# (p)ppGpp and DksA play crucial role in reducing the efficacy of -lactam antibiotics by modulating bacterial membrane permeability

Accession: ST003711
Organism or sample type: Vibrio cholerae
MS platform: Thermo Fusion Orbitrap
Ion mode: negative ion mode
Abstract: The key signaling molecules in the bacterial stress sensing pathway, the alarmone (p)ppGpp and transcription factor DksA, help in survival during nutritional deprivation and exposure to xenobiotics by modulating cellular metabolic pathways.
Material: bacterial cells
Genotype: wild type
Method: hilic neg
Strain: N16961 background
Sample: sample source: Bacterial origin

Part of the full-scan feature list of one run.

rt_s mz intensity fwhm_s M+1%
446 772.9947 6.6e4 7 -
446 873.9855 6.1e4 9 -
446 364.9791 6.1e4 16 -
446 127.9964 6.0e4 14 -
446 657.4990 5.9e4 11 -
446 832.9848 5.7e4 9 52
448 403.0002 7.1e5 9 9
448 485.0033 6.4e5 11 14
448 567.0065 4.6e5 14 18
448 649.0096 3.8e5 11 17
448 141.0376 1.9e5 16 -
448 672.9711 1.3e5 9 -
448 328.9844 1.2e5 18 -
448 388.9845 1.1e5 18 -
448 590.9679 1.1e5 9 16
448 552.9909 1.0e5 16 40
448 470.9875 1.0e5 9 -
448 813.0164 9.4e4 9 -
448 754.9743 9.4e4 9 22
448 634.9940 9.1e4 14 32
448 508.9645 8.8e4 9 -
448 836.9769 8.7e4 9 -
448 524.9958 7.3e4 7 -
448 918.9806 6.3e4 9 -
448 140.5738 6.0e4 7 -
448 140.9945 5.9e4 12 -
448 664.9844 5.7e4 7 -
448 322.0005 5.6e4 9 -
450 246.9814 1.3e5 19 -
450 119.0168 7.3e4 9 -
450 426.9616 6.3e4 9 -
453 262.9553 7.0e4 12 -
458 125.0430 2.1e5 9 3
462 157.9941 6.0e4 266 -
469 96.9696 1.9e5 840 -
478 133.0141 8.5e4 90 -
512 145.0981 3.1e5 12 7
519 173.1043 6.6e4 14 -
521 122.0246 5.7e4 96 -
563 89.0242 5.8e4 110 -
577 116.9723 6.6e4 48 -
581 98.9667 5.5e4 92 -
607 121.0293 6.9e4 193 -
607 89.0242 5.8e4 19 -
625 116.9723 5.5e4 41 -
653 121.0293 6.5e4 39 -
657 116.9723 5.6e4 27 -
662 122.0246 5.6e4 165 -
710 116.9723 5.6e4 43 -
712 121.0293 6.4e4 64 -
726 108.9018 6.6e4 355 -
792 116.9723 5.6e4 22 -
804 201.0255 6.4e4 478 -
834 122.0246 6.1e4 53 -
849 101.0242 5.9e4 66 -
868 101.0242 5.8e4 47 -
898 108.9018 6.0e4 250 -
919 101.0242 5.6e4 26 -
933 101.0242 5.7e4 25 -
956 111.0198 6.3e4 675 -
961 101.0242 5.6e4 18 -
979 101.0242 6.0e4 21 -
980 217.0031 1.4e5 593 -
1042 101.0242 6.3e4 60 6
1060 101.0242 6.1e4 40 -
1095 75.0086 8.1e4 289 -
1125 122.0246 5.6e4 30 -
1128 101.0242 6.3e4 39 -
1132 122.0246 5.8e4 69 -
1139 89.0242 6.6e4 555 -
1142 111.0198 6.2e4 90 -
1153 101.0242 5.6e4 9 -
1162 265.1481 6.2e4 9 10
1164 297.1531 3.1e5 9 16
1165 311.1688 9.0e5 9 18
1167 325.1845 7.6e5 9 20
1167 279.2331 8.8e4 9 19
1169 255.2331 9.2e5 12 17
1169 281.2488 1.9e5 11 20
1169 339.2001 1.8e5 11 20
1171 83.0249 7.3e4 37 -
1172 283.2644 1.0e6 12 19
1174 227.0049 1.0e5 677 -
1176 166.9836 1.5e5 620 3
1197 134.8945 9.5e4 113 -
1265 115.0763 7.4e4 112 -
1281 135.9208 6.0e4 51 -
1314 135.9208 7.0e4 34 -
1320 197.8079 1.1e5 66 -
1320 195.8108 8.7e4 67 -
1323 118.9306 5.7e4 35 -
1355 162.8390 5.5e4 23 -
